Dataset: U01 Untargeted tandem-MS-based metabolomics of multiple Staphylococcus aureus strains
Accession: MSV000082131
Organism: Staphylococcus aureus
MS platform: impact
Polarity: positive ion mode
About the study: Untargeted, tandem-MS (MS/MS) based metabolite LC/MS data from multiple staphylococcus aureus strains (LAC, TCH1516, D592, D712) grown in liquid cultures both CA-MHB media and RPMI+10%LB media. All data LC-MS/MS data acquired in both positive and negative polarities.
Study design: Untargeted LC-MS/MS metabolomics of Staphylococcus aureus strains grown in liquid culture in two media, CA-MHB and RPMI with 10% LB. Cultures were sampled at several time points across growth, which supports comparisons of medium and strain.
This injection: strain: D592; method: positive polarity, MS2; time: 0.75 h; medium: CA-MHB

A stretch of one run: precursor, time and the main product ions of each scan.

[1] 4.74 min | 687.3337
m_z:167.0813 intensity:13.9
m_z:189.0876 intensity:7.7
m_z:212.1028 intensity:22.1
m_z:217.0820 intensity:31.4
m_z:229.1547 intensity:100.0
m_z:230.1583 intensity:14.1
m_z:288.1190 intensity:9.1
m_z:309.1454 intensity:9.1
m_z:440.2514 intensity:14.7
m_z:534.2183 intensity:26.0

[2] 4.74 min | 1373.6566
m_z:212.1033 intensity:20.2
m_z:229.1550 intensity:33.9
m_z:440.2511 intensity:59.1
m_z:441.2554 intensity:17.4
m_z:534.2204 intensity:12.3
m_z:821.3292 intensity:15.1
m_z:916.4130 intensity:13.3
m_z:934.4154 intensity:63.3
m_z:935.4196 intensity:33.4
m_z:1373.6558 intensity:100.0

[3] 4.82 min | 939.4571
m_z:186.1229 intensity:100.0
m_z:201.1239 intensity:33.7
m_z:214.1186 intensity:52.2
m_z:230.1139 intensity:33.3
m_z:284.1220 intensity:47.6
m_z:397.2090 intensity:60.9
m_z:428.2176 intensity:25.9
m_z:496.2776 intensity:41.2
m_z:588.3062 intensity:28.0
m_z:610.3226 intensity:31.3

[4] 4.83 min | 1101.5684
m_z:337.2235 intensity:19.2
m_z:365.2174 intensity:41.8
m_z:594.3232 intensity:37.0
m_z:595.3105 intensity:80.0
m_z:596.3138 intensity:23.9
m_z:609.3417 intensity:10.6
m_z:838.4440 intensity:13.1
m_z:839.4301 intensity:29.6
m_z:871.4686 intensity:15.9
m_z:1101.5619 intensity:100.0

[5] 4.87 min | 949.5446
m_z:213.1232 intensity:100.0
m_z:214.1261 intensity:10.6
m_z:226.1177 intensity:6.4
m_z:244.1292 intensity:4.7
m_z:340.1615 intensity:7.3
m_z:453.2460 intensity:7.3
m_z:527.2830 intensity:6.4
m_z:635.3511 intensity:5.1
m_z:653.3586 intensity:13.3
m_z:654.3627 intensity:6.3

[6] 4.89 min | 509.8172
m_z:110.0701 intensity:100.0
m_z:116.0700 intensity:64.4
m_z:157.0972 intensity:58.4
m_z:183.1489 intensity:48.0
m_z:205.1040 intensity:50.5
m_z:215.1358 intensity:36.2
m_z:226.1188 intensity:66.9
m_z:229.1565 intensity:33.5
m_z:348.2018 intensity:53.7
m_z:461.2885 intensity:31.5

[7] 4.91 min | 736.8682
m_z:116.0699 intensity:19.0
m_z:183.1500 intensity:33.6
m_z:211.1461 intensity:22.7
m_z:212.1035 intensity:37.9
m_z:213.1239 intensity:100.0
m_z:215.1406 intensity:20.9
m_z:217.0824 intensity:19.1
m_z:229.1530 intensity:31.0
m_z:328.2239 intensity:19.7
m_z:496.3120 intensity:18.2

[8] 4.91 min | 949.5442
m_z:213.1232 intensity:100.0
m_z:214.1266 intensity:14.4
m_z:312.1924 intensity:4.9
m_z:340.1599 intensity:7.5
m_z:383.2313 intensity:5.8
m_z:453.2423 intensity:6.0
m_z:638.3502 intensity:6.7
m_z:653.3628 intensity:15.4
m_z:654.3633 intensity:4.6
m_z:933.5369 intensity:4.5

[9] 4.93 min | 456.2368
m_z:120.0799 intensity:14.4
m_z:136.0752 intensity:100.0
m_z:137.0777 intensity:10.1
m_z:217.1344 intensity:15.8
m_z:229.1537 intensity:14.7
m_z:235.1440 intensity:31.4
m_z:245.1299 intensity:11.1
m_z:292.1285 intensity:12.4
m_z:405.2115 intensity:10.4
m_z:439.1942 intensity:15.6

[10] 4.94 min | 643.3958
m_z:147.0756 intensity:21.7
m_z:217.1340 intensity:14.3
m_z:226.1188 intensity:30.1
m_z:229.1543 intensity:36.8
m_z:244.1292 intensity:100.0
m_z:245.1301 intensity:14.9
m_z:325.1875 intensity:23.6
m_z:351.2032 intensity:11.2
m_z:438.2731 intensity:16.2
m_z:634.3908 intensity:13.0

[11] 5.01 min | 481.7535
m_z:120.0796 intensity:100.0
m_z:199.1086 intensity:24.7
m_z:217.1341 intensity:39.4
m_z:223.1065 intensity:18.1
m_z:227.1024 intensity:51.0
m_z:228.1060 intensity:7.5
m_z:245.1283 intensity:25.5
m_z:268.1660 intensity:9.9
m_z:326.1721 intensity:20.8
m_z:471.2215 intensity:13.5

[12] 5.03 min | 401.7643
m_z:110.0702 intensity:29.9
m_z:166.0610 intensity:39.0
m_z:221.1012 intensity:16.3
m_z:223.1555 intensity:36.0
m_z:229.1549 intensity:40.8
m_z:234.1235 intensity:30.0
m_z:249.0994 intensity:16.3
m_z:251.1510 intensity:100.0
m_z:364.2365 intensity:30.0
m_z:376.1971 intensity:17.3

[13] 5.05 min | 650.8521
m_z:155.0792 intensity:16.2
m_z:173.1292 intensity:23.6
m_z:183.1486 intensity:24.6
m_z:201.1243 intensity:41.7
m_z:229.1543 intensity:17.0
m_z:230.1140 intensity:100.0
m_z:245.1250 intensity:15.5
m_z:300.1931 intensity:22.3
m_z:337.2241 intensity:31.8
m_z:365.2192 intensity:28.7

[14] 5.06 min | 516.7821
m_z:110.0705 intensity:89.4
m_z:116.0693 intensity:80.3
m_z:171.0789 intensity:100.0
m_z:183.1486 intensity:52.8
m_z:219.0784 intensity:73.6
m_z:223.1551 intensity:42.7
m_z:229.1559 intensity:45.0
m_z:251.1507 intensity:61.1
m_z:348.2037 intensity:49.5
m_z:392.2304 intensity:51.2

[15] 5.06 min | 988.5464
m_z:229.1545 intensity:32.8
m_z:365.2195 intensity:16.6
m_z:383.2298 intensity:100.0
m_z:384.2312 intensity:21.4
m_z:480.2816 intensity:26.6
m_z:627.3502 intensity:65.8
m_z:628.3558 intensity:18.4
m_z:790.4113 intensity:23.1
m_z:986.5312 intensity:18.3
m_z:988.5449 intensity:43.8

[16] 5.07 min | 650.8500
m_z:173.1283 intensity:29.4
m_z:183.1487 intensity:22.3
m_z:201.1222 intensity:53.1
m_z:213.0868 intensity:20.5
m_z:229.1557 intensity:24.2
m_z:230.1139 intensity:100.0
m_z:245.1291 intensity:21.3
m_z:300.1902 intensity:19.5
m_z:337.2242 intensity:46.2
m_z:365.2192 intensity:26.9

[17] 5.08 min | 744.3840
m_z:183.1496 intensity:42.7
m_z:211.1422 intensity:35.9
m_z:215.1388 intensity:32.4
m_z:217.1323 intensity:64.3
m_z:226.1539 intensity:33.9
m_z:227.1016 intensity:52.8
m_z:229.1547 intensity:54.3
m_z:233.0970 intensity:31.2
m_z:245.1268 intensity:39.9
m_z:344.1819 intensity:100.0

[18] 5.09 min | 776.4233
m_z:230.1134 intensity:19.8
m_z:245.1136 intensity:100.0
m_z:246.1176 intensity:16.9
m_z:296.1963 intensity:12.6
m_z:331.1618 intensity:12.2
m_z:455.2653 intensity:10.9
m_z:583.3234 intensity:33.7
m_z:584.3250 intensity:12.4
m_z:707.4095 intensity:11.7
m_z:725.4185 intensity:17.5

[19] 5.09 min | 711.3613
m_z:215.1392 intensity:21.3
m_z:229.1547 intensity:40.3
m_z:245.1127 intensity:100.0
m_z:293.1297 intensity:18.7
m_z:309.1601 intensity:35.4
m_z:323.1740 intensity:19.7
m_z:331.1601 intensity:28.1
m_z:337.1548 intensity:18.3
m_z:428.2149 intensity:59.5
m_z:526.2685 intensity:19.5

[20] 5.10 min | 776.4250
m_z:197.1274 intensity:14.5
m_z:230.1134 intensity:23.3
m_z:245.1135 intensity:100.0
m_z:246.1165 intensity:10.6
m_z:296.1973 intensity:15.8
m_z:331.1606 intensity:12.6
m_z:455.2662 intensity:12.4
m_z:583.3240 intensity:32.6
m_z:584.3257 intensity:12.3
m_z:725.4203 intensity:18.6

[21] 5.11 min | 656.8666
m_z:183.1492 intensity:40.2
m_z:185.1646 intensity:18.4
m_z:211.1445 intensity:22.2
m_z:213.0862 intensity:28.2
m_z:213.1590 intensity:33.7
m_z:230.1149 intensity:100.0
m_z:245.1258 intensity:21.2
m_z:312.2286 intensity:17.4
m_z:337.2242 intensity:28.6
m_z:365.2189 intensity:16.3

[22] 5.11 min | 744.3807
m_z:183.1495 intensity:80.7
m_z:211.1417 intensity:47.5
m_z:212.1032 intensity:51.4
m_z:215.1386 intensity:43.9
m_z:217.1311 intensity:52.4
m_z:229.1553 intensity:100.0
m_z:244.1247 intensity:40.2
m_z:245.1212 intensity:40.2
m_z:342.2400 intensity:42.1
m_z:344.1819 intensity:54.2

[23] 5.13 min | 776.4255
m_z:197.1281 intensity:12.3
m_z:230.1141 intensity:19.5
m_z:245.1139 intensity:100.0
m_z:246.1177 intensity:12.5
m_z:296.1974 intensity:14.7
m_z:331.1620 intensity:11.2
m_z:455.2658 intensity:12.6
m_z:583.3239 intensity:32.4
m_z:707.4089 intensity:11.6
m_z:725.4179 intensity:18.0

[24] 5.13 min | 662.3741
m_z:197.1283 intensity:7.7
m_z:199.1081 intensity:7.3
m_z:245.1136 intensity:100.0
m_z:246.1171 intensity:12.3
m_z:298.1759 intensity:17.4
m_z:342.1821 intensity:13.6
m_z:397.2463 intensity:20.5
m_z:455.2667 intensity:12.5
m_z:496.3137 intensity:20.4
m_z:583.3243 intensity:19.3

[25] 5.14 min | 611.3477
m_z:169.1328 intensity:13.4
m_z:197.1285 intensity:30.4
m_z:217.1331 intensity:10.2
m_z:245.1141 intensity:100.0
m_z:246.1182 intensity:12.8
m_z:296.1967 intensity:26.2
m_z:342.1813 intensity:19.9
m_z:395.2661 intensity:12.4
m_z:455.2663 intensity:13.0
m_z:583.3256 intensity:20.7

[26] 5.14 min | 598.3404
m_z:155.0822 intensity:58.9
m_z:183.1494 intensity:68.3
m_z:199.1063 intensity:58.6
m_z:217.1322 intensity:73.6
m_z:227.1042 intensity:76.2
m_z:329.1819 intensity:95.2
m_z:337.2263 intensity:70.0
m_z:342.1833 intensity:64.0
m_z:344.1814 intensity:70.3
m_z:583.3260 intensity:100.0

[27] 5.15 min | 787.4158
m_z:169.1331 intensity:17.9
m_z:197.1293 intensity:13.7
m_z:229.1555 intensity:25.9
m_z:230.1134 intensity:56.2
m_z:245.1144 intensity:100.0
m_z:246.1192 intensity:13.4
m_z:296.2000 intensity:15.3
m_z:331.1603 intensity:25.6
m_z:583.3234 intensity:25.7
m_z:725.4153 intensity:14.7

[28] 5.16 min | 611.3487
m_z:169.1328 intensity:17.9
m_z:197.1289 intensity:35.8
m_z:245.1142 intensity:100.0
m_z:246.1185 intensity:13.6
m_z:296.1971 intensity:30.5
m_z:342.1819 intensity:22.3
m_z:395.2673 intensity:15.2
m_z:427.2717 intensity:9.9
m_z:455.2662 intensity:17.7
m_z:583.3242 intensity:22.7

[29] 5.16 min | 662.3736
m_z:169.1348 intensity:9.2
m_z:199.1083 intensity:10.2
m_z:229.1549 intensity:15.7
m_z:245.1135 intensity:100.0
m_z:298.1779 intensity:17.0
m_z:342.1824 intensity:13.6
m_z:397.2463 intensity:23.7
m_z:455.2645 intensity:12.3
m_z:496.3138 intensity:22.2
m_z:583.3243 intensity:21.7

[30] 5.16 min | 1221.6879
m_z:296.1957 intensity:11.8
m_z:395.2654 intensity:10.0
m_z:492.3179 intensity:8.1
m_z:583.3223 intensity:20.4
m_z:827.4286 intensity:73.4
m_z:828.4315 intensity:29.9
m_z:829.4343 intensity:8.6
m_z:977.5829 intensity:15.1
m_z:978.5865 intensity:10.0
m_z:1221.6890 intensity:100.0

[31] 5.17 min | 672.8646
m_z:169.1345 intensity:26.1
m_z:197.1282 intensity:26.4
m_z:199.1070 intensity:26.2
m_z:215.1393 intensity:42.4
m_z:229.1523 intensity:32.0
m_z:245.1158 intensity:100.0
m_z:298.1746 intensity:34.9
m_z:344.1802 intensity:26.0
m_z:397.2424 intensity:24.9
m_z:583.3224 intensity:28.7

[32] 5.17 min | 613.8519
m_z:169.1317 intensity:16.7
m_z:197.1283 intensity:33.8
m_z:217.1332 intensity:11.4
m_z:245.1148 intensity:100.0
m_z:246.1158 intensity:12.4
m_z:296.1992 intensity:27.6
m_z:342.1816 intensity:23.8
m_z:395.2677 intensity:15.4
m_z:455.2660 intensity:20.2
m_z:583.3244 intensity:34.2

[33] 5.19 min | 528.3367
m_z:110.0709 intensity:28.2
m_z:155.0790 intensity:26.5
m_z:183.1502 intensity:50.2
m_z:211.1448 intensity:32.8
m_z:215.1409 intensity:59.6
m_z:223.1549 intensity:28.3
m_z:229.1548 intensity:100.0
m_z:251.1504 intensity:36.7
m_z:272.1601 intensity:21.5
m_z:461.2857 intensity:21.6

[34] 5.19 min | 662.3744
m_z:169.1335 intensity:42.9
m_z:183.1500 intensity:23.0
m_z:185.1652 intensity:27.2
m_z:211.1458 intensity:19.6
m_z:213.1628 intensity:23.8
m_z:217.1336 intensity:18.1
m_z:229.1552 intensity:100.0
m_z:244.1297 intensity:37.6
m_z:245.1144 intensity:56.4
m_z:476.2643 intensity:19.1

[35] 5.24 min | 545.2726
m_z:116.0691 intensity:79.2
m_z:127.0862 intensity:37.3
m_z:155.0809 intensity:40.0
m_z:183.1472 intensity:41.7
m_z:211.1070 intensity:100.0
m_z:233.1279 intensity:58.0
m_z:261.1259 intensity:30.6
m_z:325.1516 intensity:54.2
m_z:453.2121 intensity:42.4
m_z:454.1960 intensity:35.7

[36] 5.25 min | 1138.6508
m_z:455.2645 intensity:12.4
m_z:583.3242 intensity:34.3
m_z:781.4614 intensity:27.2
m_z:782.4675 intensity:15.8
m_z:827.4289 intensity:34.3
m_z:828.4324 intensity:17.6
m_z:894.5496 intensity:19.4
m_z:940.5135 intensity:55.9
m_z:941.5176 intensity:29.2
m_z:1138.6498 intensity:100.0

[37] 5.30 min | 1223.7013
m_z:455.2657 intensity:13.4
m_z:472.2398 intensity:13.0
m_z:583.3230 intensity:42.3
m_z:752.4706 intensity:21.8
m_z:880.5284 intensity:65.2
m_z:881.5325 intensity:28.4
m_z:926.4963 intensity:90.3
m_z:927.5002 intensity:49.0
m_z:928.5038 intensity:13.0
m_z:1223.7031 intensity:100.0

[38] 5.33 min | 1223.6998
m_z:233.1301 intensity:15.1
m_z:342.1857 intensity:14.4
m_z:472.2329 intensity:15.6
m_z:583.3221 intensity:37.2
m_z:880.5283 intensity:39.8
m_z:881.5291 intensity:30.4
m_z:926.4966 intensity:100.0
m_z:927.4950 intensity:42.3
m_z:928.5020 intensity:16.4
m_z:1223.6984 intensity:91.8

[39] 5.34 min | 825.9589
m_z:199.1078 intensity:18.6
m_z:227.1015 intensity:37.1
m_z:230.1135 intensity:32.7
m_z:296.1962 intensity:23.0
m_z:331.1609 intensity:17.8
m_z:344.1822 intensity:100.0
m_z:583.3229 intensity:45.5
m_z:626.3527 intensity:17.7
m_z:707.4050 intensity:22.3
m_z:725.4191 intensity:34.6

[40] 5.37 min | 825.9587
m_z:199.1078 intensity:18.8
m_z:227.1027 intensity:42.6
m_z:230.1144 intensity:30.4
m_z:296.1971 intensity:23.7
m_z:331.1614 intensity:19.2
m_z:344.1820 intensity:100.0
m_z:455.2649 intensity:18.3
m_z:583.3233 intensity:48.6
m_z:707.4080 intensity:19.5
m_z:725.4184 intensity:36.8

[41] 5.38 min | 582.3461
m_z:127.0865 intensity:7.3
m_z:147.0753 intensity:29.6
m_z:155.0797 intensity:10.6
m_z:183.1487 intensity:20.5
m_z:211.1435 intensity:27.1
m_z:217.1340 intensity:8.4
m_z:227.1014 intensity:11.6
m_z:244.1293 intensity:100.0
m_z:245.1325 intensity:14.9
m_z:310.2133 intensity:20.9

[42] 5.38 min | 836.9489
m_z:197.1278 intensity:22.5
m_z:199.1080 intensity:24.3
m_z:227.1031 intensity:31.1
m_z:230.1141 intensity:74.5
m_z:296.1987 intensity:30.4
m_z:331.1620 intensity:39.6
m_z:344.1816 intensity:100.0
m_z:345.1859 intensity:22.6
m_z:583.3228 intensity:35.1
m_z:725.4202 intensity:44.2

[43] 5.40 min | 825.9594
m_z:199.1075 intensity:20.9
m_z:227.1029 intensity:39.6
m_z:230.1137 intensity:33.4
m_z:296.1966 intensity:26.4
m_z:344.1821 intensity:100.0
m_z:455.2646 intensity:20.3
m_z:583.3228 intensity:51.6
m_z:584.3246 intensity:20.5
m_z:707.4085 intensity:22.4
m_z:725.4211 intensity:35.7

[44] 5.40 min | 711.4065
m_z:199.1074 intensity:40.4
m_z:227.1029 intensity:54.8
m_z:229.1187 intensity:19.9
m_z:298.1771 intensity:22.6
m_z:344.1818 intensity:100.0
m_z:345.1848 intensity:17.8
m_z:397.2452 intensity:33.0
m_z:455.2654 intensity:16.9
m_z:496.3130 intensity:31.3
m_z:583.3244 intensity:35.0

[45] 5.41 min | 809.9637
m_z:197.1302 intensity:3.6
m_z:200.1390 intensity:5.6
m_z:229.1552 intensity:5.3
m_z:263.1394 intensity:40.4
m_z:264.1438 intensity:7.0
m_z:360.1923 intensity:100.0
m_z:361.1952 intensity:22.8
m_z:362.1956 intensity:4.3
m_z:537.3030 intensity:3.9
m_z:638.3473 intensity:8.5

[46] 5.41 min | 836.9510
m_z:197.1272 intensity:31.2
m_z:227.1042 intensity:32.5
m_z:230.1131 intensity:83.3
m_z:244.1305 intensity:100.0
m_z:296.1970 intensity:35.7
m_z:331.1657 intensity:42.6
m_z:344.1821 intensity:74.4
m_z:583.3208 intensity:39.5
m_z:725.4191 intensity:27.2
m_z:821.4169 intensity:49.5

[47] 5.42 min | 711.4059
m_z:199.1071 intensity:39.8
m_z:227.1030 intensity:57.4
m_z:229.1177 intensity:20.4
m_z:298.1775 intensity:25.4
m_z:342.1820 intensity:17.1
m_z:344.1819 intensity:100.0
m_z:397.2445 intensity:36.6
m_z:455.2663 intensity:18.8
m_z:496.3127 intensity:31.6
m_z:583.3248 intensity:37.4

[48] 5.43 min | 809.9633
m_z:195.1138 intensity:4.6
m_z:197.1277 intensity:4.3
m_z:200.1389 intensity:5.1
m_z:228.1341 intensity:4.0
m_z:263.1396 intensity:45.0
m_z:264.1426 intensity:5.9
m_z:308.1989 intensity:3.4
m_z:360.1923 intensity:100.0
m_z:361.1950 intensity:21.8
m_z:638.3507 intensity:8.0

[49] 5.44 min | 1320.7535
m_z:296.1968 intensity:10.6
m_z:395.2643 intensity:10.0
m_z:455.2675 intensity:8.0
m_z:583.3221 intensity:19.7
m_z:849.5236 intensity:9.6
m_z:926.4965 intensity:51.0
m_z:927.4987 intensity:29.2
m_z:977.5778 intensity:23.3
m_z:978.5812 intensity:11.7
m_z:1320.7534 intensity:100.0

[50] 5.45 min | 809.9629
m_z:200.1398 intensity:8.3
m_z:228.1320 intensity:5.0
m_z:229.1537 intensity:4.8
m_z:263.1390 intensity:43.6
m_z:264.1428 intensity:6.7
m_z:308.1971 intensity:3.9
m_z:360.1920 intensity:100.0
m_z:361.1950 intensity:26.8
m_z:537.3034 intensity:4.3
m_z:638.3495 intensity:7.3

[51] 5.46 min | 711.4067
m_z:199.1059 intensity:52.6
m_z:227.1033 intensity:55.4
m_z:229.1546 intensity:47.8
m_z:245.1268 intensity:26.0
m_z:298.1748 intensity:25.0
m_z:344.1826 intensity:100.0
m_z:397.2454 intensity:38.0
m_z:455.2650 intensity:25.8
m_z:496.3130 intensity:34.4
m_z:583.3239 intensity:32.2

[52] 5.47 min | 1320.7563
m_z:229.1527 intensity:8.6
m_z:296.1974 intensity:10.6
m_z:583.3207 intensity:21.2
m_z:849.5322 intensity:8.9
m_z:926.4943 intensity:44.8
m_z:927.4965 intensity:24.4
m_z:928.4997 intensity:12.0
m_z:977.5801 intensity:17.2
m_z:978.5784 intensity:8.9
m_z:1320.7560 intensity:100.0

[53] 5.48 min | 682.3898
m_z:169.1360 intensity:18.0
m_z:183.1510 intensity:19.5
m_z:197.1285 intensity:19.6
m_z:226.1172 intensity:26.4
m_z:229.1535 intensity:21.4
m_z:263.1388 intensity:83.2
m_z:296.1967 intensity:33.1
m_z:340.1612 intensity:43.2
m_z:360.1911 intensity:100.0
m_z:453.2473 intensity:29.8

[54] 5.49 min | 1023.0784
m_z:263.1386 intensity:19.2
m_z:340.1611 intensity:4.5
m_z:360.1915 intensity:100.0
m_z:361.1956 intensity:20.2
m_z:453.2477 intensity:9.3
m_z:459.2611 intensity:4.9
m_z:635.3503 intensity:3.9
m_z:638.3472 intensity:3.2
m_z:653.3618 intensity:12.3
m_z:654.3622 intensity:3.7

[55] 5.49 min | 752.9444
m_z:183.1482 intensity:9.1
m_z:211.1422 intensity:8.4
m_z:217.1293 intensity:9.1
m_z:229.1546 intensity:48.2
m_z:230.1588 intensity:8.8
m_z:263.1382 intensity:51.2
m_z:264.1403 intensity:9.0
m_z:360.1922 intensity:100.0
m_z:361.1965 intensity:28.0
m_z:383.2285 intensity:20.8

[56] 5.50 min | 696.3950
m_z:173.1265 intensity:35.2
m_z:215.1400 intensity:100.0
m_z:226.1200 intensity:35.4
m_z:229.1576 intensity:45.6
m_z:245.1133 intensity:58.3
m_z:263.1405 intensity:55.4
m_z:340.1634 intensity:48.3
m_z:360.1951 intensity:46.8
m_z:583.3319 intensity:41.0
m_z:628.0023 intensity:34.4

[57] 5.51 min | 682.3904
m_z:169.1340 intensity:16.3
m_z:197.1288 intensity:28.5
m_z:226.1197 intensity:21.9
m_z:230.1140 intensity:20.6
m_z:263.1398 intensity:94.1
m_z:340.1613 intensity:50.4
m_z:360.1931 intensity:100.0
m_z:361.1953 intensity:38.4
m_z:453.2448 intensity:37.5
m_z:653.3589 intensity:16.4

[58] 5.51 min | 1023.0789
m_z:263.1392 intensity:21.9
m_z:340.1585 intensity:6.1
m_z:360.1927 intensity:100.0
m_z:361.1953 intensity:22.3
m_z:362.1993 intensity:3.3
m_z:453.2491 intensity:5.9
m_z:635.3543 intensity:3.6
m_z:638.3470 intensity:4.1
m_z:653.3630 intensity:11.9
m_z:654.3678 intensity:3.9

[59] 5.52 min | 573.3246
m_z:171.0752 intensity:18.5
m_z:183.1470 intensity:32.3
m_z:197.1624 intensity:18.6
m_z:199.1065 intensity:36.5
m_z:219.0819 intensity:22.6
m_z:229.1549 intensity:100.0
m_z:245.1320 intensity:19.6
m_z:247.0728 intensity:15.9
m_z:279.1452 intensity:16.5
m_z:342.1810 intensity:20.3

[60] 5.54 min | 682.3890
m_z:173.1292 intensity:13.7
m_z:197.1278 intensity:21.0
m_z:226.1200 intensity:16.7
m_z:229.1562 intensity:19.0
m_z:263.1399 intensity:66.1
m_z:296.2005 intensity:13.3
m_z:340.1628 intensity:29.8
m_z:360.1919 intensity:100.0
m_z:361.1967 intensity:23.3
m_z:453.2466 intensity:28.9

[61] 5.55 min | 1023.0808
m_z:263.1403 intensity:20.3
m_z:264.1440 intensity:4.4
m_z:360.1928 intensity:100.0
m_z:361.1951 intensity:27.4
m_z:362.1979 intensity:4.7
m_z:453.2447 intensity:5.9
m_z:459.2620 intensity:4.7
m_z:635.3517 intensity:5.1
m_z:653.3666 intensity:12.3
m_z:654.3682 intensity:4.7

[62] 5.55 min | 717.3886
m_z:169.1333 intensity:29.7
m_z:245.1145 intensity:100.0
m_z:310.1409 intensity:29.1
m_z:342.1824 intensity:19.1
m_z:381.2133 intensity:29.5
m_z:409.2082 intensity:64.3
m_z:410.2105 intensity:17.7
m_z:455.2647 intensity:21.9
m_z:508.2766 intensity:39.3
m_z:583.3243 intensity:47.7

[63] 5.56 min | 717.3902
m_z:169.1321 intensity:38.1
m_z:245.1146 intensity:100.0
m_z:310.1396 intensity:27.1
m_z:342.1816 intensity:22.5
m_z:381.2139 intensity:32.4
m_z:409.2088 intensity:47.9
m_z:455.2635 intensity:20.9
m_z:508.2779 intensity:31.5
m_z:583.3238 intensity:51.3
m_z:584.3286 intensity:23.0

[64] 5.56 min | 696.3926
m_z:200.1385 intensity:45.5
m_z:217.1322 intensity:11.1
m_z:228.1339 intensity:14.8
m_z:245.1149 intensity:100.0
m_z:246.1183 intensity:11.0
m_z:342.1823 intensity:17.2
m_z:455.2696 intensity:16.7
m_z:583.3240 intensity:34.3
m_z:584.3259 intensity:13.1
m_z:638.3550 intensity:17.2

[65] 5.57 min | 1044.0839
m_z:245.1135 intensity:100.0
m_z:246.1172 intensity:11.1
m_z:342.1804 intensity:7.4
m_z:373.1695 intensity:6.5
m_z:455.2677 intensity:9.2
m_z:583.3254 intensity:33.1
m_z:584.3264 intensity:10.5
m_z:827.4288 intensity:41.6
m_z:828.4320 intensity:20.2
m_z:1032.6079 intensity:6.3

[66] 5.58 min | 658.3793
m_z:120.0811 intensity:12.5
m_z:211.1441 intensity:16.6
m_z:217.1331 intensity:18.6
m_z:245.1145 intensity:100.0
m_z:246.1244 intensity:14.8
m_z:342.1796 intensity:30.8
m_z:427.2744 intensity:15.4
m_z:455.2649 intensity:26.6
m_z:583.3257 intensity:28.3
m_z:584.3337 intensity:13.3

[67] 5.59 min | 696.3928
m_z:200.1395 intensity:49.6
m_z:228.1344 intensity:11.2
m_z:245.1133 intensity:100.0
m_z:246.1188 intensity:11.4
m_z:342.1809 intensity:21.5
m_z:455.2643 intensity:17.8
m_z:472.2931 intensity:10.7
m_z:583.3240 intensity:32.7
m_z:584.3267 intensity:12.6
m_z:638.3518 intensity:17.7

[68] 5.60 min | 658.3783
m_z:120.0791 intensity:14.0
m_z:183.1492 intensity:13.8
m_z:217.1339 intensity:21.2
m_z:245.1141 intensity:100.0
m_z:342.1822 intensity:30.8
m_z:427.2693 intensity:17.6
m_z:455.2678 intensity:21.6
m_z:472.2915 intensity:13.1
m_z:583.3219 intensity:29.1
m_z:584.3267 intensity:15.9

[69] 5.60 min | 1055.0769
m_z:200.1399 intensity:20.1
m_z:245.1130 intensity:100.0
m_z:246.1175 intensity:15.2
m_z:583.3251 intensity:26.5
m_z:827.4260 intensity:32.6
m_z:828.4324 intensity:20.6
m_z:941.0086 intensity:36.3
m_z:941.5117 intensity:39.7
m_z:942.0120 intensity:21.6
m_z:1055.0724 intensity:25.2

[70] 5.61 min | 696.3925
m_z:200.1395 intensity:46.6
m_z:228.1355 intensity:11.7
m_z:245.1137 intensity:100.0
m_z:246.1173 intensity:12.1
m_z:342.1815 intensity:23.5
m_z:427.2692 intensity:11.1
m_z:455.2641 intensity:17.7
m_z:583.3242 intensity:30.2
m_z:584.3295 intensity:10.1
m_z:638.3491 intensity:14.4

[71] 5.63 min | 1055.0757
m_z:200.1382 intensity:15.9
m_z:245.1136 intensity:100.0
m_z:246.1166 intensity:16.1
m_z:583.3224 intensity:28.7
m_z:827.4320 intensity:33.2
m_z:828.4332 intensity:16.2
m_z:941.0109 intensity:34.3
m_z:941.5095 intensity:42.2
m_z:942.0085 intensity:16.8
m_z:1055.0750 intensity:18.6

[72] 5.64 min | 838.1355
m_z:245.1136 intensity:100.0
m_z:340.1612 intensity:15.2
m_z:342.1805 intensity:11.5
m_z:453.2459 intensity:11.7
m_z:455.2646 intensity:12.8
m_z:583.3232 intensity:31.3
m_z:584.3266 intensity:12.1
m_z:653.3614 intensity:15.5
m_z:821.4188 intensity:10.9
m_z:827.4321 intensity:14.4

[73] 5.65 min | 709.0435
m_z:155.1181 intensity:26.6
m_z:183.1477 intensity:31.2
m_z:200.1394 intensity:100.0
m_z:211.1438 intensity:26.7
m_z:229.1544 intensity:37.5
m_z:245.1135 intensity:29.8
m_z:633.0012 intensity:47.0
m_z:633.3434 intensity:37.0
m_z:633.6710 intensity:27.9
m_z:633.9978 intensity:16.5

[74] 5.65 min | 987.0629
m_z:245.1133 intensity:100.0
m_z:246.1167 intensity:12.0
m_z:342.1794 intensity:8.8
m_z:373.1716 intensity:6.5
m_z:455.2655 intensity:8.3
m_z:472.2904 intensity:6.6
m_z:583.3217 intensity:31.8
m_z:584.3242 intensity:10.4
m_z:827.4283 intensity:24.4
m_z:828.4295 intensity:11.0

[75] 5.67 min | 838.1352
m_z:245.1136 intensity:100.0
m_z:246.1164 intensity:13.7
m_z:340.1624 intensity:16.2
m_z:342.1818 intensity:12.6
m_z:453.2449 intensity:16.9
m_z:455.2654 intensity:14.4
m_z:583.3250 intensity:33.9
m_z:584.3268 intensity:11.5
m_z:653.3600 intensity:15.0
m_z:827.4282 intensity:13.8

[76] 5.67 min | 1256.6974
m_z:245.1135 intensity:84.7
m_z:453.2451 intensity:15.3
m_z:455.2644 intensity:14.0
m_z:583.3232 intensity:55.6
m_z:584.3280 intensity:20.5
m_z:653.3605 intensity:45.6
m_z:654.3643 intensity:15.3
m_z:827.4276 intensity:100.0
m_z:828.4315 intensity:49.0
m_z:829.4341 intensity:12.6

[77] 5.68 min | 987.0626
m_z:245.1130 intensity:100.0
m_z:246.1180 intensity:13.1
m_z:355.1589 intensity:7.4
m_z:455.2600 intensity:10.8
m_z:472.2901 intensity:7.3
m_z:583.3235 intensity:31.8
m_z:584.3230 intensity:13.0
m_z:751.4401 intensity:8.2
m_z:827.4329 intensity:29.5
m_z:828.4269 intensity:12.8

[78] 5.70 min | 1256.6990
m_z:245.1132 intensity:84.3
m_z:453.2433 intensity:12.2
m_z:455.2661 intensity:15.0
m_z:583.3237 intensity:54.2
m_z:584.3279 intensity:16.5
m_z:653.3610 intensity:40.8
m_z:654.3676 intensity:16.0
m_z:827.4282 intensity:100.0
m_z:828.4329 intensity:50.6
m_z:1032.6079 intensity:12.7

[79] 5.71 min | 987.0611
m_z:245.1139 intensity:100.0
m_z:246.1165 intensity:11.4
m_z:342.1827 intensity:9.6
m_z:373.1744 intensity:10.5
m_z:455.2660 intensity:11.9
m_z:583.3256 intensity:30.2
m_z:584.3257 intensity:10.0
m_z:638.3511 intensity:7.0
m_z:827.4308 intensity:25.2
m_z:828.4327 intensity:11.5

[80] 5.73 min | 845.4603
m_z:211.1428 intensity:9.5
m_z:226.1182 intensity:10.2
m_z:229.1552 intensity:24.5
m_z:245.1134 intensity:73.1
m_z:340.1611 intensity:12.1
m_z:453.2467 intensity:9.6
m_z:455.2679 intensity:10.9
m_z:583.3224 intensity:22.3
m_z:653.3598 intensity:14.7
m_z:843.3993 intensity:100.0

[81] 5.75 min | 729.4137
m_z:199.1073 intensity:38.5
m_z:200.1398 intensity:92.2
m_z:227.1019 intensity:78.1
m_z:229.1210 intensity:40.3
m_z:342.1805 intensity:37.1
m_z:344.1827 intensity:100.0
m_z:455.2663 intensity:36.4
m_z:583.3212 intensity:88.6
m_z:584.3232 intensity:34.9
m_z:638.3525 intensity:35.9

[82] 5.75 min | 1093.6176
m_z:199.1064 intensity:7.8
m_z:227.1024 intensity:20.3
m_z:344.1822 intensity:100.0
m_z:345.1849 intensity:15.4
m_z:472.2399 intensity:8.1
m_z:583.3233 intensity:24.8
m_z:584.3254 intensity:9.0
m_z:926.4965 intensity:49.2
m_z:927.5019 intensity:23.2
m_z:928.4999 intensity:7.6

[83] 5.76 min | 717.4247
m_z:199.1066 intensity:40.9
m_z:227.1019 intensity:55.8
m_z:229.1174 intensity:29.5
m_z:229.1542 intensity:26.4
m_z:310.2138 intensity:42.3
m_z:344.1823 intensity:100.0
m_z:345.1851 intensity:30.7
m_z:409.2815 intensity:62.1
m_z:508.3522 intensity:42.0
m_z:583.3259 intensity:49.5

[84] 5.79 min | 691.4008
m_z:183.1493 intensity:33.1
m_z:199.1070 intensity:53.3
m_z:211.1444 intensity:41.1
m_z:227.1010 intensity:70.9
m_z:245.1276 intensity:38.8
m_z:342.1812 intensity:62.1
m_z:344.1824 intensity:91.3
m_z:455.2651 intensity:53.9
m_z:583.3230 intensity:100.0
m_z:584.3245 intensity:38.3

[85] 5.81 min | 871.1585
m_z:199.1071 intensity:15.6
m_z:227.1028 intensity:36.5
m_z:340.1617 intensity:18.9
m_z:344.1820 intensity:100.0
m_z:345.1844 intensity:18.9
m_z:453.2460 intensity:24.5
m_z:455.2645 intensity:17.9
m_z:583.3233 intensity:52.7
m_z:584.3269 intensity:17.6
m_z:653.3619 intensity:30.1

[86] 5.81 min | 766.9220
m_z:169.1324 intensity:40.6
m_z:227.1026 intensity:33.3
m_z:310.1406 intensity:38.1
m_z:344.1820 intensity:74.1
m_z:381.2130 intensity:48.4
m_z:409.2080 intensity:100.0
m_z:455.2655 intensity:25.0
m_z:508.2767 intensity:73.5
m_z:583.3239 intensity:70.8
m_z:584.3260 intensity:27.5

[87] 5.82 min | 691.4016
m_z:199.1081 intensity:78.5
m_z:211.1430 intensity:39.4
m_z:227.1020 intensity:44.9
m_z:229.1150 intensity:30.2
m_z:245.1273 intensity:36.6
m_z:342.1819 intensity:60.1
m_z:344.1827 intensity:100.0
m_z:455.2659 intensity:60.0
m_z:583.3218 intensity:88.5
m_z:584.3239 intensity:49.9

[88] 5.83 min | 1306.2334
m_z:227.1021 intensity:18.9
m_z:344.1823 intensity:100.0
m_z:345.1853 intensity:18.6
m_z:472.2395 intensity:16.1
m_z:583.3245 intensity:40.4
m_z:653.3612 intensity:45.9
m_z:654.3632 intensity:14.8
m_z:926.4964 intensity:95.6
m_z:927.5006 intensity:51.3
m_z:928.5021 intensity:14.4

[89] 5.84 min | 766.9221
m_z:169.1333 intensity:49.7
m_z:227.1042 intensity:49.4
m_z:245.1232 intensity:28.9
m_z:310.1420 intensity:36.0
m_z:344.1806 intensity:69.0
m_z:381.2136 intensity:44.6
m_z:409.2083 intensity:100.0
m_z:508.2765 intensity:66.9
m_z:583.3242 intensity:79.0
m_z:584.3251 intensity:28.4

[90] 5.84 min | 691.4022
m_z:183.1477 intensity:29.4
m_z:199.1087 intensity:38.9
m_z:217.1353 intensity:29.5
m_z:227.1032 intensity:57.7
m_z:245.1221 intensity:42.7
m_z:342.1821 intensity:47.1
m_z:344.1812 intensity:90.3
m_z:455.2650 intensity:53.3
m_z:583.3220 intensity:100.0
m_z:584.3234 intensity:35.3

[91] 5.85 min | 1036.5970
m_z:199.1075 intensity:8.8
m_z:227.1035 intensity:22.1
m_z:342.1825 intensity:7.8
m_z:344.1824 intensity:100.0
m_z:345.1850 intensity:17.2
m_z:455.2650 intensity:7.6
m_z:583.3243 intensity:25.4
m_z:584.3275 intensity:9.2
m_z:926.4973 intensity:29.2
m_z:927.4965 intensity:20.0

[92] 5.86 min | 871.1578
m_z:199.1068 intensity:20.5
m_z:227.1029 intensity:41.2
m_z:340.1616 intensity:24.3
m_z:344.1817 intensity:100.0
m_z:345.1853 intensity:21.0
m_z:453.2463 intensity:25.4
m_z:455.2648 intensity:20.6
m_z:583.3252 intensity:56.4
m_z:638.3481 intensity:18.7
m_z:653.3620 intensity:32.1

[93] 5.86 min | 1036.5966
m_z:227.1021 intensity:19.7
m_z:229.1191 intensity:8.4
m_z:342.1816 intensity:7.6
m_z:344.1819 intensity:100.0
m_z:345.1856 intensity:15.6
m_z:455.2628 intensity:7.7
m_z:583.3251 intensity:24.6
m_z:584.3287 intensity:9.8
m_z:926.4985 intensity:29.4
m_z:927.4998 intensity:14.6

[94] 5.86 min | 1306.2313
m_z:227.1008 intensity:25.6
m_z:344.1815 intensity:100.0
m_z:345.1833 intensity:22.9
m_z:583.3241 intensity:42.6
m_z:653.3612 intensity:33.9
m_z:654.3632 intensity:13.6
m_z:926.4952 intensity:85.7
m_z:927.4986 intensity:52.6
m_z:928.5044 intensity:14.6
m_z:1032.6046 intensity:15.9

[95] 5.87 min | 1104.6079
m_z:227.1029 intensity:29.7
m_z:344.1819 intensity:100.0
m_z:583.3234 intensity:29.1
m_z:584.3207 intensity:17.4
m_z:926.4901 intensity:33.3
m_z:990.5464 intensity:25.3
m_z:991.0458 intensity:28.8
m_z:991.5470 intensity:20.7
m_z:1102.6086 intensity:17.1
m_z:1104.6034 intensity:28.7

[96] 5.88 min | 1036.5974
m_z:227.1031 intensity:26.5
m_z:229.1171 intensity:8.2
m_z:344.1816 intensity:100.0
m_z:345.1864 intensity:16.4
m_z:455.2628 intensity:8.9
m_z:472.2414 intensity:9.4
m_z:583.3237 intensity:30.9
m_z:584.3246 intensity:10.1
m_z:926.4998 intensity:29.4
m_z:927.4995 intensity:20.2

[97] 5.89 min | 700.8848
m_z:155.0806 intensity:31.0
m_z:183.1488 intensity:34.9
m_z:211.1461 intensity:23.7
m_z:217.1334 intensity:23.1
m_z:229.1543 intensity:100.0
m_z:230.1602 intensity:16.7
m_z:245.1254 intensity:25.2
m_z:286.1790 intensity:16.9
m_z:302.1537 intensity:20.6
m_z:383.2292 intensity:60.6

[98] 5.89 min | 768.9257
m_z:211.1432 intensity:23.5
m_z:227.1035 intensity:23.9
m_z:228.1346 intensity:25.3
m_z:245.1159 intensity:100.0
m_z:246.1146 intensity:20.2
m_z:344.1791 intensity:28.6
m_z:455.2654 intensity:29.2
m_z:583.3228 intensity:56.7
m_z:584.3243 intensity:19.6
m_z:710.4167 intensity:21.9

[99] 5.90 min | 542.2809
m_z:136.0760 intensity:92.7
m_z:155.0830 intensity:72.7
m_z:183.1482 intensity:80.6
m_z:213.0865 intensity:100.0
m_z:217.1342 intensity:66.1
m_z:229.1540 intensity:62.2
m_z:245.1287 intensity:63.7
m_z:252.1312 intensity:51.2
m_z:261.1271 intensity:49.7
m_z:337.2230 intensity:69.9

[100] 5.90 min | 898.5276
m_z:227.1011 intensity:34.3
m_z:229.1548 intensity:34.7
m_z:245.1153 intensity:62.1
m_z:342.1795 intensity:20.9
m_z:344.1789 intensity:100.0
m_z:345.1823 intensity:29.5
m_z:583.3251 intensity:39.0
m_z:584.3282 intensity:22.9
m_z:869.5629 intensity:25.0
m_z:870.5551 intensity:22.3
